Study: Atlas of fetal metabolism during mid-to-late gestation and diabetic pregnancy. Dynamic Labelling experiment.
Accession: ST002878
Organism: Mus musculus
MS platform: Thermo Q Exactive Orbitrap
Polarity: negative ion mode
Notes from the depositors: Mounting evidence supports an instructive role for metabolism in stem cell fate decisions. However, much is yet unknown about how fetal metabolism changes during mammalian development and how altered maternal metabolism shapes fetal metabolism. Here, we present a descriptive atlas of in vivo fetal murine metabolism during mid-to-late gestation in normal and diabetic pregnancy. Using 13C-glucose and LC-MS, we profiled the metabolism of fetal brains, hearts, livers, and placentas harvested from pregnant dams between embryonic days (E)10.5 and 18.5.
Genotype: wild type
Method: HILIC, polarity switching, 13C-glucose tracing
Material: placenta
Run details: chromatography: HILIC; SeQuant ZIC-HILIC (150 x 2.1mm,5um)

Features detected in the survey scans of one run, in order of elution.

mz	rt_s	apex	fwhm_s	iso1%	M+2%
167.0524	20	2.3e4	30	-	-
246.8970	33	8.7e3	46	-	-
125.8984	36	1.3e4	30	-	-
329.9759	39	1.2e4	53	-	-
226.0087	43	2.1e4	57	-	-
312.9067	43	1.7e4	43	-	-
338.8598	43	1.1e4	53	-	-
169.8324	43	1.1e4	50	-	-
264.0045	43	9.2e3	43	-	-
94.9236	43	8.3e3	23	-	-
136.8902	43	8.2e3	43	-	-
315.8822	43	7.7e3	40	-	-
196.0637	46	6.3e4	57	-	-
224.0117	46	5.8e4	60	-	-
328.1670	46	1.4e4	60	-	-
256.9120	46	1.3e4	53	-	-
92.9265	46	1.1e4	40	-	-
330.9178	46	9.4e3	33	-	-
246.0562	49	1.3e5	63	9	38
316.8784	49	2.6e4	57	30	46
286.9110	49	1.6e4	53	-	-
167.8354	49	8.2e3	40	-	-
208.9333	53	5.5e4	60	-	-
132.8664	53	2.3e4	60	-	-
134.8635	53	1.2e4	60	-	-
229.0528	53	1.0e4	53	-	-
180.9248	53	8.9e3	46	-	-
233.9231	53	7.9e3	37	-	-
227.0556	56	3.0e4	63	-	-
210.9304	56	2.2e4	60	-	-
288.9081	56	8.3e3	37	-	-
167.0524	73	2.5e4	33	-	-
603.1172	73	8.2e3	73	-	-
141.0014	73	7.6e3	50	-	-
114.9348	79	2.8e4	33	-	-
480.8629	79	7.5e3	23	-	-
94.9760	79	7.5e3	57	-	-
359.8788	83	8.4e3	30	-	-
411.0881	86	1.1e4	67	-	-
156.9536	86	8.6e3	40	-	-
492.9896	86	8.0e3	40	-	-
406.9006	86	7.5e3	43	-	-
167.0522	89	2.7e4	16	-	-
156.9427	89	9.5e3	37	-	-
569.2648	96	1.3e5	19	-	-
331.2637	99	2.0e5	19	-	-
834.5253	99	1.9e5	9	-	-
810.5265	99	1.5e5	12	-	-
547.2810	99	1.3e5	12	-	-
509.2862	102	2.0e5	12	-	-
225.1852	102	1.9e5	9	-	-
271.2268	102	1.9e5	12	-	-
423.4193	102	1.8e5	12	-	-
239.0661	102	1.7e5	12	-	-
109.0392	102	1.6e5	15	-	-
299.2581	102	1.6e5	12	-	-
291.1237	102	1.4e5	9	-	-
132.0552	102	1.1e5	25	-	-
107.0348	102	1.1e5	15	-	-
120.0552	102	8.1e4	15	-	-
790.5361	102	7.3e4	12	-	-
766.5349	102	6.7e4	19	-	-
123.0549	102	4.8e4	29	-	-
167.0525	102	4.4e4	67	-	-
868.5667	105	1.7e5	13	52	-
223.0272	105	1.1e5	15	-	-
197.1534	105	1.0e5	9	-	-
746.5105	105	8.5e4	12	-	-
239.0588	105	7.0e4	25	-	-
386.1809	105	7.0e4	25	-	-
249.1486	105	6.3e4	32	-	-
105.0443	105	4.9e4	25	-	-
253.1435	108	2.0e5	19	-	-
213.1485	108	1.9e5	19	-	-
243.1953	108	1.4e5	22	-	-
213.1119	108	1.1e5	16	-	-
616.4693	108	1.0e5	13	-	-
169.1217	108	8.2e4	16	-	-
308.2221	111	1.9e5	13	-	-
464.3128	111	1.8e5	13	-	-
359.1852	111	1.8e5	13	-	-
155.1062	111	1.7e5	22	-	-
257.1749	111	1.1e5	20	-	-
199.1330	111	8.7e4	25	-	-
324.2168	111	7.9e4	10	-	-
241.1434	111	4.6e4	16	-	-
177.0907	111	3.6e4	22	-	-
208.0968	111	2.4e4	29	-	-
326.2325	114	2.0e5	13	-	-
185.1169	114	1.3e5	16	-	-
159.1011	114	1.2e5	22	-	-
210.1488	114	9.9e4	13	-	-
156.1015	114	8.6e4	16	-	-
141.0907	114	8.1e4	20	-	-
227.1277	114	5.4e4	16	-	-
139.1113	114	5.0e4	13	-	-
169.0856	114	4.9e4	20	-	-
164.0703	114	3.6e4	20	-	-
281.1499	114	2.2e4	20	-	-
148.9511	118	1.8e5	13	-	-
143.0699	118	1.2e5	20	-	-
381.2023	118	8.4e4	25	-	-
99.0437	118	6.6e4	29	-	-
155.0699	118	6.0e4	16	-	-
201.1484	118	5.4e4	13	-	-
225.1121	118	4.3e4	16	-	-
107.0488	118	3.8e4	32	-	-
269.1023	118	3.1e4	16	-	-
153.0907	118	3.1e4	16	-	-
181.0857	118	2.8e4	16	-	-
347.2214	121	2.1e5	16	-	-
157.0856	121	1.9e5	13	-	-
200.1280	121	1.9e5	20	-	-
327.1343	121	1.8e5	13	-	-
194.1174	121	1.4e5	10	-	-
242.1387	121	1.3e5	13	-	-
173.1169	121	1.2e5	20	-	-
165.0179	121	1.1e5	32	-	-
187.0963	121	1.1e5	13	-	-
183.1013	121	1.0e5	13	-	-
215.0913	121	9.9e4	13	-	-
149.0594	121	8.8e4	16	-	-
185.0806	121	8.2e4	16	-	-
482.1182	121	7.1e4	10	-	-
365.2302	121	6.8e4	16	-	-
201.0755	121	5.9e4	29	-	-
136.0389	121	5.5e4	10	-	-
227.0913	121	4.9e4	20	-	-
201.1124	121	4.5e4	20	-	-
213.0761	121	4.4e4	16	-	-
152.0702	121	4.1e4	16	-	-
197.0807	121	4.0e4	10	-	-
125.0593	121	2.7e4	32	-	-
220.0637	124	1.7e5	10	-	-
158.0808	124	1.3e5	26	-	-
134.8932	124	1.3e5	13	-	-
192.0652	124	8.4e4	23	-	-
165.0542	124	8.4e4	19	-	-
229.1433	124	6.8e4	29	-	-
156.0652	124	5.3e4	39	-	-
208.0600	124	5.0e4	16	-	-
170.0807	124	4.6e4	23	-	-
223.0739	124	4.4e4	10	-	-
215.0546	124	4.3e4	107	-	-
166.0592	124	4.0e4	55	-	-
177.0326	124	3.0e4	13	-	-
243.0864	124	2.8e4	39	-	-
206.0455	127	1.7e5	81	-	-
232.9235	127	1.2e5	39	-	-
215.0460	127	1.0e5	91	-	-
178.0496	127	1.0e5	32	-	-
355.0965	127	8.4e4	58	-	-
265.1184	127	7.6e4	23	-	-
312.0101	127	6.6e4	32	-	-
228.9307	127	4.6e4	42	-	-
188.9381	127	4.2e4	68	-	-
290.0283	127	4.1e4	65	-	-
162.9590	127	3.2e4	32	-	-
137.0229	127	2.9e4	16	-	-
328.9238	127	2.8e4	26	-	-
204.9120	127	2.8e4	71	-	-
272.0177	127	2.7e4	65	-	-
168.0567	127	2.6e4	123	-	-
377.9815	127	2.2e4	35	-	-
321.0101	127	2.1e4	39	-	-
118.0494	127	2.0e4	87	-	-
171.0105	127	2.0e4	16	-	-
250.0356	127	1.8e4	78	-	-
343.0619	127	1.8e4	65	-	-
154.9582	127	1.7e4	26	-	-
120.9950	127	1.6e4	104	-	-
244.9047	127	1.6e4	58	-	-
206.9487	127	1.5e4	71	-	-
292.8905	127	1.5e4	71	-	-
327.9839	127	1.4e4	29	-	-
358.1402	127	1.4e4	22	-	-
138.9400	127	1.3e4	74	-	-
329.9758	127	1.3e4	19	-	-
314.8858	127	1.3e4	62	-	-
246.0561	131	1.5e5	29	-	-
196.0637	131	7.0e4	29	-	-
224.0117	131	6.9e4	29	-	-
248.0531	131	5.6e4	26	-	-
166.0603	131	3.7e4	129	-	-
166.0454	131	3.1e4	26	-	-
227.0556	131	3.0e4	26	-	-
226.0086	131	2.6e4	26	-	-
157.0603	131	2.3e4	116	-	-
134.9716	131	2.1e4	106	-	-
156.9427	131	1.4e4	75	-	-
89.0413	131	1.3e4	106	-	-
115.0386	134	2.0e5	26	-	-
203.0483	134	7.0e4	55	-	-
144.0440	134	5.3e4	39	-	-
103.0386	134	3.0e4	16	-	-
316.8784	134	2.5e4	29	-	-
74.9893	134	2.2e4	126	-	-
166.0624	134	1.4e4	91	-	-
125.0705	134	1.3e4	45	-	-
378.1442	134	1.2e4	49	-	-
208.9333	137	1.2e5	35	-	-
127.0498	137	5.4e4	29	-	-
210.9304	137	5.1e4	29	-	-
275.1028	137	2.2e4	35	-	-
312.9068	137	1.7e4	29	-	-
155.0811	137	1.3e4	32	-	-
318.8755	137	9.8e3	13	-	-
176.0373	140	1.3e5	49	8	-
188.0340	140	4.6e4	36	-	-
286.9110	140	3.8e4	29	-	-
169.0603	140	3.5e4	55	-	-
215.1277	140	3.1e4	19	-	-
121.0229	140	2.9e4	13	-	-
245.0920	140	2.4e4	45	-	-
295.0813	140	2.2e4	52	-	-
121.0319	140	1.9e4	20	-	-
155.9455	140	1.9e4	81	-	-
178.0165	140	1.6e4	13	-	-
184.1078	140	1.3e4	104	-	-
171.9989	140	1.3e4	87	-	-
209.9329	140	1.1e4	19	-	-
140.9848	143	1.5e4	104	-	-
141.0014	143	1.0e4	52	-	-
121.0236	147	4.1e4	23	-	-
121.0245	147	3.5e4	10	-	-
121.0327	147	3.1e4	26	-	-
491.9889	147	2.5e4	113	-	-
146.0266	147	2.4e4	42	-	-
108.0203	147	1.7e4	100	-	-
174.0216	147	1.5e4	36	-	-
263.0584	147	1.5e4	36	-	-
398.8714	147	1.2e4	55	-	-
183.0649	150	5.8e4	23	-	-
320.8943	150	5.5e4	87	-	-
109.0280	150	3.8e4	16	-	-
277.0587	150	2.8e4	23	-	-
387.9964	150	2.4e4	110	-	-
279.9057	150	2.2e4	110	-	-
380.8610	150	2.2e4	81	-	-
396.8637	150	1.7e4	97	-	-
281.9016	150	1.6e4	107	-	-
224.0820	150	1.4e4	104	-	-
414.0120	150	1.2e4	39	-	-
357.8827	150	9.7e3	52	-	-
284.0232	150	9.1e3	26	-	-
241.0819	153	4.0e4	33	-	-
337.8968	153	2.0e4	107	-	-
217.0163	153	2.0e4	13	-	-
260.9282	153	1.8e4	104	-	-
360.8867	153	1.4e4	74	-	-
221.0806	153	1.2e4	45	-	-
236.1234	153	1.0e4	42	-	-
125.0230	153	9.9e3	46	-	-
471.0073	153	9.9e3	55	-	-
210.0793	153	9.8e3	20	-	-
123.9006	156	7.1e4	250	-	-
125.8989	156	2.7e4	35	-	-
219.9387	156	2.3e4	116	-	-
311.1677	156	2.3e4	100	-	-
134.8635	156	1.4e4	104	-	-
216.9637	156	1.1e4	84	-	-
221.9347	156	1.0e4	42	-	-
447.9631	156	1.0e4	52	-	-
375.0882	156	9.5e3	19	-	-
121.0391	160	2.0e5	20	7	-
114.9348	160	6.2e4	29	-	-
188.0703	160	2.6e4	29	-	-
130.9297	160	2.5e4	36	-	-
277.9303	160	1.7e4	104	-	-
132.9279	160	1.2e4	13	-	-
264.9423	160	1.2e4	84	-	-
235.1326	160	1.2e4	88	-	-
139.9740	160	8.8e3	33	-	-
197.0217	163	7.7e4	33	-	-
359.1234	163	2.3e4	42	-	-
133.0496	163	1.5e4	55	-	-
402.8859	163	1.4e4	97	-	-
133.0644	163	1.1e4	45	-	-
212.0222	163	1.1e4	16	-	-
242.1750	163	1.0e4	16	-	-
282.8989	163	8.8e3	32	-	-
125.0342	166	1.8e5	32	6	-
151.0498	166	9.5e4	23	-	-
280.9020	166	8.2e4	123	-	-
237.0903	166	3.8e4	58	-	-
302.9269	166	2.7e4	110	-	-
296.8758	166	1.1e4	65	-	-
411.0881	166	1.1e4	52	-	-
160.9682	166	9.4e3	58	-	-
202.0497	169	1.0e5	20	-	-
137.0342	169	5.9e4	36	-	-
124.9899	169	3.0e4	13	-	-
410.0406	169	2.3e4	113	-	-
203.0185	169	1.6e4	20	-	-
96.9587	169	1.6e4	100	-	-
420.8535	169	1.1e4	65	-	-
95.0236	169	1.1e4	65	-	-
177.0214	173	5.3e4	29	-	-
113.0342	173	4.8e4	23	-	-
358.8791	173	3.9e4	136	-	-
191.0814	173	3.1e4	49	-	-
100.0390	173	1.5e4	94	-	-
82.0396	173	1.1e4	13	-	-
236.9091	173	9.6e3	36	-	-
254.9056	173	8.9e3	29	-	-
156.1015	173	8.6e3	33	-	-
181.0607	173	8.3e3	36	-	-
251.1028	176	6.0e4	71	-	-
144.0651	176	3.0e4	107	-	-
169.0162	176	2.1e4	16	-	-
174.9533	176	2.1e4	91	-	-
126.0545	176	2.0e4	104	-	-
213.1233	176	1.7e4	33	-	-
174.0757	176	1.6e4	88	-	-
128.0161	176	1.5e4	33	-	-
83.0237	179	2.0e5	23	-	-
138.0546	179	8.4e4	45	-	-
133.9903	179	4.4e4	20	-	-
184.0601	179	2.7e4	91	-	-
219.0798	179	2.4e4	39	-	-
164.9852	179	2.1e4	20	-	-
297.9162	179	2.0e4	113	-	-
281.0882	179	1.9e4	30	-	-
192.0323	179	1.9e4	52	-	-
301.1294	179	1.6e4	20	-	-
210.0431	179	1.5e4	26	-	-
262.0662	179	1.5e4	52	-	-
78.9654	179	1.3e4	97	-	-
284.0878	179	1.2e4	23	-	-
156.9536	179	1.1e4	58	-	-
321.8940	179	9.4e3	58	-	-
152.0451	179	8.0e3	20	-	-
187.1075	183	1.9e5	49	10	-
252.0868	183	9.1e4	39	14	-
469.0986	183	7.5e4	75	21	-
298.9125	183	7.3e4	129	-	-
163.0702	183	6.2e4	46	-	-
325.1063	183	3.4e4	49	-	-
292.1294	183	3.0e4	87	-	-
161.0634	183	2.5e4	65	-	-
222.0759	183	2.2e4	42	-	-
147.0648	183	2.0e4	55	-	-
158.0444	183	1.9e4	36	-	-
103.9975	183	1.9e4	110	-	-
468.1020	183	1.9e4	72	-	-
238.0863	183	1.8e4	26	-	-
429.1894	183	1.6e4	58	-	-
392.0671	183	1.5e4	39	-	-
233.0115	183	1.4e4	23	-	-
167.0447	183	1.4e4	29	-	-
224.0665	183	1.4e4	36	-	-
218.1130	183	1.1e4	13	-	-
225.0757	183	1.1e4	39	-	-
114.9567	183	1.1e4	29	-	-
158.0267	183	1.1e4	26	-	-
278.9276	183	1.1e4	75	-	-
322.0759	186	6.2e4	62	-	-
227.0660	186	6.2e4	26	-	-
263.0433	186	5.9e4	23	-	-
400.0527	186	5.5e4	49	-	-
278.1137	186	5.2e4	45	-	-
203.0008	186	4.1e4	13	-	-
255.0878	186	3.1e4	32	-	-
255.0968	186	2.3e4	39	-	-
171.0761	186	2.3e4	81	-	-
265.0402	186	2.2e4	20	-	-
181.0857	186	1.3e4	52	-	-
261.0430	189	7.6e4	33	-	-
136.9899	189	4.3e4	110	-	-
226.0473	189	2.5e4	16	-	-
220.1063	189	1.7e4	52	-	-
158.0597	189	1.6e4	13	-	-
310.1148	189	1.5e4	33	-	-
399.0568	189	1.5e4	42	-	-
249.0905	189	1.3e4	29	-	-
201.0869	189	1.3e4	62	-	-
108.0440	189	1.3e4	97	-	-
186.0396	189	1.3e4	22	-	-
149.0455	192	4.0e4	33	-	-
267.1455	192	2.9e4	36	-	-
223.0747	192	2.7e4	36	-	-
362.9979	192	2.1e4	42	-	-
204.0324	192	1.9e4	58	-	-
437.0724	192	1.5e4	48	-	-
229.1434	192	1.2e4	26	-	-
233.9230	192	1.1e4	49	-	-
97.0280	192	1.0e4	62	-	-
288.9081	192	9.5e3	16	-	-
276.9306	195	9.1e4	145	-	-
208.9334	195	6.9e4	42	-	-
179.0337	195	4.5e4	16	-	-
248.0532	195	3.3e4	58	-	-
210.9304	195	3.1e4	36	-	-
163.0168	195	3.1e4	26	-	-
188.0551	195	2.5e4	78	-	-
156.0110	195	1.5e4	110	-	-
227.0559	195	1.1e4	32	-	-
417.1785	195	1.1e4	19	-	-
200.1725	195	9.6e3	45	-	-
258.1450	199	7.0e4	87	-	-
